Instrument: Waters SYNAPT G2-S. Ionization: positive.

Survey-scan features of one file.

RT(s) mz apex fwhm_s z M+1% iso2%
617 481.1833 1.7e3 33 - - -
617 117.1025 1.7e3 38 - - -
617 525.2088 1.5e3 47 - - -
617 537.1545 1.3e3 30 - - -
617 163.0391 1.1e3 42 - - -
617 109.1014 1.0e3 22 - - -
617 341.0164 8.6e2 29 - - -
617 453.2074 8.3e2 50 - - -
622 823.2675 6.7e3 47 1 55 -
622 567.1588 6.2e3 47 1 31 -
622 841.2777 6.0e3 43 1 43 -
622 703.1367 2.7e3 47 - - -
622 711.1781 2.6e3 43 - - -
622 529.1070 2.3e3 47 - - -
622 619.0919 2.3e3 38 - - -
622 691.1377 2.1e3 38 - - -
622 793.2575 1.9e3 47 - - -
622 534.2929 1.7e3 25 - - -
622 723.2791 1.6e3 52 - - -
622 283.0611 1.2e3 30 - - -
622 613.1842 1.2e3 38 - - -
622 281.0499 1.2e3 71 - - -
622 649.2394 9.4e2 38 - - -
626 123.0553 6.5e3 21 - - -
626 229.1181 5.8e3 26 - - -
626 811.2719 2.2e3 33 - - -
626 721.1483 2.1e3 47 1 60 -
626 239.1107 1.3e3 16 - - -
629 186.1054 6.4e3 47 - - -
629 405.1516 5.3e3 12 - - -
629 704.1432 5.0e3 16 - - -
629 761.2122 4.5e3 55 - - -
629 124.0869 4.1e3 52 - - -
629 246.1803 3.8e3 30 - - -
629 102.0552 3.4e3 25 - - -
629 178.1070 3.3e3 64 - - -
629 213.1227 3.1e3 47 - - -
629 357.2477 3.0e3 21 - - -
629 175.1181 2.4e3 21 - - -
629 308.2166 2.3e3 25 - - -
629 248.1484 2.2e3 33 - - -
629 260.1961 1.9e3 35 - - -
629 661.1325 9.1e2 30 - - -
634 773.2142 3.0e3 42 - - -
634 211.0702 1.8e3 33 - - -
634 589.1057 1.4e3 50 - - -
634 805.2560 1.3e3 35 - - -
634 258.2774 9.5e2 43 - - -
638 610.1797 6.4e3 63 - - -
638 147.0763 6.4e3 21 - - -
638 331.1092 4.8e3 17 - - -
638 512.1970 2.2e3 68 - - -
638 786.3128 2.0e3 63 - - -
638 685.2282 1.9e3 64 - - -
638 836.2322 1.0e3 59 - - -
643 310.1738 4.4e3 43 - - -
643 240.2312 3.4e3 47 - - -
643 371.2384 2.9e3 21 - - -
643 811.2604 2.1e3 38 - - -
643 268.2621 1.8e3 42 - - -
643 715.1760 1.7e3 47 - - -
643 116.0707 1.6e3 47 - - -
643 825.2523 1.6e3 26 - - -
643 731.1970 1.4e3 42 - - -
643 843.2814 1.4e3 42 - - -
643 814.2026 1.3e3 64 - - -
643 130.0863 1.1e3 30 - - -
647 611.1820 4.9e3 89 - - -
647 840.1570 3.9e3 47 - - -
647 687.1985 2.2e3 71 - - -
647 613.1783 1.3e3 51 - - -
652 439.0987 6.6e3 16 - - -
655 178.0584 4.7e3 17 - - -
655 214.0058 4.7e3 25 - - -
659 207.0236 6.9e3 17 - - -
659 347.0934 4.3e3 16 - - -
659 825.3129 2.1e3 26 - - -
659 191.0396 1.8e3 25 - - -
659 342.1375 1.6e3 21 - - -
664 774.8530 5.4e3 17 - - -
664 321.0574 5.0e3 21 - - -
664 261.0351 3.2e3 21 - - -
664 365.2757 2.8e3 51 - - -
668 602.9188 6.5e3 17 - - -
668 763.1924 5.7e3 30 - - -
668 520.9168 5.6e3 17 - - -
668 692.8503 5.3e3 17 - - -
668 414.9525 5.0e3 26 - - -
668 626.8793 4.8e3 17 - - -
668 544.8774 4.7e3 17 - - -
668 391.1929 4.6e3 17 - - -
668 790.8843 4.0e3 17 - - -
668 705.0754 3.2e3 21 - - -
668 650.8408 2.8e3 17 - - -
668 308.9330 2.6e3 17 - - -
673 422.8829 6.9e3 21 - - -
673 446.8438 6.3e3 17 - - -
673 823.1792 5.7e3 55 1 48 -
673 462.8756 4.5e3 21 - - -
673 379.1931 4.4e3 22 - - -
673 634.8087 3.3e3 17 - - -
673 795.2959 2.4e3 60 - - -
673 675.1633 1.8e3 35 - - -
673 787.2523 1.6e3 26 - - -
673 769.2444 1.5e3 33 - - -
676 721.1822 6.1e3 42 - - -
676 823.2675 5.3e3 51 1 52 -
676 495.1228 5.2e3 81 - - -
676 839.1533 5.1e3 51 1 55 -
676 825.3021 5.0e3 51 - - -
676 845.3462 3.0e3 47 1 51 -
676 757.2432 2.8e3 60 - - -
676 730.1919 2.6e3 46 - - -
676 615.2521 2.2e3 63 - - -
676 705.1749 1.9e3 33 - - -
676 842.2845 1.7e3 42 - - -
676 777.2814 1.3e3 35 - - -
681 345.1255 4.9e3 16 - - -
681 565.2014 2.6e3 63 - - -
681 521.1748 2.5e3 60 - - -
681 687.1639 2.3e3 68 - - -
681 695.2037 2.0e3 56 - - -
685 332.0938 5.4e3 26 - - -
685 632.1414 4.2e3 63 - - -
689 110.0715 6.7e3 60 - - -
689 331.1100 6.3e3 26 - - -
689 230.0959 5.9e3 16 - - -
689 186.1057 5.4e3 21 - - -
689 156.0765 3.9e3 90 - - -
689 629.8223 3.6e3 16 - - -
689 627.1980 2.8e3 25 - - -
689 102.0915 2.4e3 77 - - -
689 281.0492 1.4e3 42 - - -
694 686.1970 4.7e3 46 - - -
694 310.1747 4.3e3 30 - - -
694 841.2784 4.0e3 42 - - -
694 773.2152 2.3e3 42 - - -
694 657.0724 2.2e3 35 - - -
694 742.1829 2.0e3 51 - - -
694 679.1248 2.0e3 30 - - -
694 684.0886 2.0e3 30 - - -
694 483.1238 1.9e3 63 - - -
694 680.2035 1.8e3 21 - - -
694 699.2037 1.5e3 34 - - -
697 647.1124 6.7e3 51 - - -
697 346.0261 4.7e3 25 - - -
697 835.2354 2.5e3 149 - - -
697 762.2098 2.1e3 35 - - -
697 255.1330 1.9e3 17 - - -
697 188.1755 1.9e3 38 - - -
697 496.1274 1.3e3 38 - - -
702 226.0683 7.0e3 12 - - -
702 549.1488 4.1e3 46 - - -
706 246.1807 1.9e3 42 - - -
706 705.2402 1.4e3 30 - - -
711 253.0073 5.0e3 21 - - -
711 760.3249 2.1e3 64 - - -
711 208.1692 1.5e3 76 - - -
711 555.1230 1.4e3 21 - - -
711 639.1828 1.3e3 30 - - -
715 177.1234 6.5e3 17 - - -
715 168.0653 5.5e3 21 - - -
715 741.3489 1.7e3 26 - - -
715 360.3606 1.7e3 81 - - -
719 242.6409 3.0e3 26 - - -
724 186.0760 5.5e3 18 - - -
724 145.0495 5.1e3 18 - - -
724 138.0548 4.2e3 30 - - -
724 127.0386 4.1e3 30 - - -
724 273.1075 2.6e3 30 - - -
724 719.0674 2.6e3 30 - - -
727 591.1467 5.9e3 51 1 26 -
727 304.9997 5.7e3 25 - - -
727 333.0850 3.4e3 42 - - -
727 802.3433 2.5e3 51 - - -
727 743.2920 1.8e3 46 - - -
732 457.1667 5.7e3 14 - - -
732 317.1914 5.3e3 39 - - -
732 635.7671 1.7e3 18 - - -
736 240.2313 5.4e3 51 - - -
736 268.2628 2.4e3 95 - - -
736 840.4024 2.1e3 42 - - -
736 297.1426 1.3e3 25 - - -
736 258.2781 1.1e3 39 - - -
741 748.1191 5.7e3 21 - - -
741 830.2229 2.7e3 39 - - -
741 494.1861 2.3e3 51 - - -
741 467.1677 2.3e3 60 - - -
741 723.2768 2.2e3 60 - - -
741 663.4494 1.8e3 56 - - -
741 836.3895 1.7e3 46 - - -
741 674.2263 1.5e3 51 - - -
741 341.0648 1.5e3 17 - - -
745 584.1550 5.4e3 21 - - -
745 845.4056 3.4e3 35 - - -
745 841.3971 2.2e3 37 - - -
745 687.1991 2.0e3 132 - - -
745 230.2470 2.0e3 123 - - -
749 648.1200 4.7e3 42 - - -
749 692.3684 2.1e3 37 - - -
754 116.0706 3.6e3 53 - - -
754 809.1428 3.2e3 30 - - -
754 374.2123 2.8e3 21 - - -
757 848.3974 6.9e3 30 - - -
757 798.1935 5.7e3 23 - - -
757 129.1022 3.5e3 26 - - -
757 397.2535 2.9e3 30 - - -
757 695.0741 2.9e3 30 - - -
757 829.3876 2.4e3 37 - - -
757 206.1514 2.4e3 60 - - -
757 730.1911 1.9e3 67 - - -
757 272.1697 1.8e3 23 - - -
757 823.1791 1.5e3 47 - - -
762 615.2576 6.8e3 18 - - -
762 379.1020 6.1e3 14 - - -
762 370.0971 4.9e3 14 - - -
762 346.0868 4.7e3 14 - - -
762 468.1690 4.5e3 21 - - -
762 280.0951 1.6e3 56 - - -
762 808.3011 1.3e3 30 - - -
766 102.0549 5.5e3 12 - - -
766 144.0652 5.0e3 21 - - -
766 259.1280 4.0e3 51 - - -
766 565.1350 2.9e3 21 - - -
766 811.2574 1.7e3 39 - - -
771 246.1805 6.4e3 21 - - -
771 796.2657 6.1e3 12 - - -
775 454.2744 3.4e3 12 - - -
775 210.0882 2.3e3 25 - - -
775 834.2456 1.8e3 30 - - -
779 529.9816 4.3e3 16 - - -
779 545.9557 2.2e3 16 - - -
779 837.4149 1.6e3 30 - - -
779 721.2571 1.4e3 30 - - -
779 416.2169 1.4e3 21 - - -
779 721.1502 1.1e3 21 - - -
784 147.1128 5.4e3 21 - - -
784 431.2336 4.8e3 21 - - -
784 665.1757 2.5e3 16 - - -
784 576.2646 1.8e3 30 - - -
784 703.1371 1.5e3 46 - - -
784 782.2454 1.3e3 26 - - -
787 830.2297 4.0e3 39 - - -
787 328.6933 2.6e3 17 - - -
787 352.2216 1.2e3 25 - - -
792 329.1923 4.4e3 21 - - -
792 823.3752 1.2e3 30 - - -
801 295.1484 6.3e3 26 - - -
801 399.1420 4.6e3 17 - - -
801 550.1547 3.8e3 38 - - -
801 277.1385 3.5e3 46 - - -
801 511.2952 1.6e3 26 - - -
805 251.1128 4.0e3 33 - - -
805 298.0953 3.4e3 17 - - -
805 310.1853 2.5e3 25 - - -
805 601.3302 2.1e3 77 - - -
805 639.2880 1.8e3 34 - - -
805 341.0641 1.7e3 47 - - -
808 812.4087 5.0e3 26 - - -
808 511.0967 4.2e3 111 - - -
808 832.4109 2.8e3 26 - - -
808 449.1569 1.5e3 35 - - -
813 549.1485 4.3e3 213 - - -
813 485.0816 3.6e3 172 - - -
813 841.2840 3.0e3 33 - - -
813 474.1440 2.6e3 30 - - -
813 679.2437 2.2e3 33 - - -
813 685.1908 1.9e3 25 - - -
813 302.1450 1.8e3 85 - - -
817 642.2015 2.9e3 114 - - -
817 525.2084 2.5e3 90 - - -
817 769.2375 2.3e3 38 - - -
822 823.2688 5.3e3 42 - - -
822 660.1155 5.2e3 433 - - -
822 810.1454 3.8e3 26 - - -
822 761.2134 3.4e3 37 - - -
822 608.3467 3.0e3 25 - - -
822 839.1686 2.4e3 30 - - -
822 679.1238 1.9e3 17 - - -
822 835.7184 1.7e3 25 - - -
826 592.1487 2.2e3 56 - - -
831 685.2228 5.5e3 122 - - -
831 823.2602 4.4e3 56 1 69 -
831 834.2347 4.2e3 47 - - -
831 831.2337 3.3e3 30 - - -
831 842.2693 3.2e3 42 - - -
831 835.1815 3.0e3 114 - - -
831 768.3011 2.7e3 68 - - -
831 793.3964 2.4e3 21 - - -
831 832.8947 2.4e3 46 - - -
831 744.2288 2.3e3 183 - - -
831 848.7097 2.2e3 42 - - -
831 812.1369 2.2e3 33 - - -
834 814.2347 4.6e3 43 - - -
834 746.2974 3.5e3 21 - - -
834 783.1890 3.1e3 80 - - -
834 848.2364 3.0e3 89 - - -
834 844.1991 2.4e3 25 - - -
838 785.9903 4.7e3 42 - - -
838 814.1336 4.0e3 47 - - -
838 825.1419 3.9e3 47 - - -
838 847.6553 3.4e3 33 - - -
838 814.0507 3.2e3 110 - - -
838 783.3772 3.1e3 21 - - -
838 766.8751 2.7e3 46 - - -
843 763.3149 5.9e3 17 - - -
843 832.6443 3.3e3 35 - - -
843 827.7001 3.2e3 33 - - -
843 825.3039 3.0e3 38 - - -
843 825.6541 2.8e3 42 - - -
843 785.3883 2.8e3 42 - - -
843 807.2892 2.5e3 89 - - -
843 813.7683 2.4e3 37 - - -
847 840.6503 6.5e3 22 - - -
847 785.5870 5.8e3 38 - - -
847 841.5012 5.3e3 51 - - -
847 840.4568 5.1e3 17 - - -
847 799.5658 5.1e3 30 - - -
847 842.5078 5.1e3 30 - - -
847 839.1938 5.0e3 26 - - -
847 841.2478 4.6e3 42 2 52 -
847 839.6460 4.2e3 17 - - -
847 799.8094 3.9e3 33 - - -
847 845.9593 2.9e3 21 - - -
847 793.1543 2.7e3 47 - - -
847 847.7017 2.7e3 43 - - -
847 840.3147 2.1e3 30 - - -
847 798.4748 2.0e3 47 - - -
852 808.7471 6.2e3 17 - - -
852 808.9443 4.4e3 26 - - -
852 808.6991 3.8e3 30 - - -
852 843.5003 3.5e3 47 - - -
852 839.5106 2.9e3 33 - - -
852 773.2219 2.7e3 75 - - -
852 810.8868 2.4e3 35 - - -
855 808.7870 4.0e3 17 - - -
855 823.1795 3.3e3 80 - - -
855 808.8877 2.8e3 47 - - -
855 809.0383 2.7e3 25 - - -
855 846.2791 2.6e3 25 - - -
855 662.1498 2.1e3 33 - - -
860 841.7746 2.5e3 35 - - -
860 827.7517 2.3e3 30 - - -
864 828.2518 5.2e3 17 - - -
864 618.0909 4.7e3 140 - - -
868 760.2191 4.1e3 51 - - -
868 828.4213 3.6e3 30 - - -
868 763.3803 2.4e3 47 - - -
868 835.2385 2.1e3 30 - - -
873 814.2080 5.4e3 51 - - -
873 769.2303 3.8e3 33 - - -
873 814.3321 2.9e3 68 - - -
876 845.8576 5.0e3 51 - - -
876 814.1431 3.4e3 51 - - -
876 814.2679 2.9e3 26 - - -
876 813.2792 2.2e3 47 - - -
881 769.3239 2.9e3 75 - - -
881 842.2868 2.7e3 76 - - -
881 846.3561 2.2e3 47 - - -
881 811.1336 2.0e3 25 - - -
885 239.1123 3.7e3 56 - - -
885 298.1855 3.7e3 51 - - -
885 788.1863 3.3e3 35 - - -
885 823.3650 2.1e3 38 - - -
885 848.3386 2.1e3 38 - - -
890 845.9638 4.8e3 47 - - -
890 845.7642 2.6e3 47 2 109 -
890 771.2252 2.3e3 38 - - -
890 825.2966 2.2e3 59 - - -
894 846.1610 4.4e3 59 - - -
894 567.1588 3.6e3 153 - - -
894 730.7286 3.5e3 25 - - -
894 824.2632 2.7e3 59 - - -
894 836.4232 2.2e3 17 - - -
894 705.1300 2.2e3 42 - - -
894 813.9662 2.1e3 33 - - -
897 846.0707 2.9e3 47 - - -
897 705.2159 2.7e3 30 - - -
897 841.3983 2.5e3 38 - - -
897 793.1634 2.4e3 35 - - -
897 426.1548 2.3e3 21 - - -
897 840.3802 2.3e3 35 - - -
897 743.2941 1.9e3 47 - - -
897 550.1548 1.9e3 64 - - -
897 703.1383 1.7e3 42 - - -
897 381.2490 1.6e3 30 - - -
902 769.4155 4.3e3 56 - - -
902 846.2525 4.0e3 56 - - -
902 769.2409 3.8e3 43 - - -
902 746.4603 3.3e3 25 - - -
902 803.6910 3.1e3 21 - - -
902 705.0484 2.8e3 38 - - -
902 848.0558 2.1e3 59 - - -
902 811.2716 1.9e3 59 - - -
902 820.2335 1.7e3 33 - - -
902 823.1804 1.5e3 34 - - -
906 846.0530 4.5e3 17 - - -
906 845.9460 4.2e3 56 - - -
906 769.0505 3.6e3 59 - - -
911 133.0973 4.0e3 25 - - -
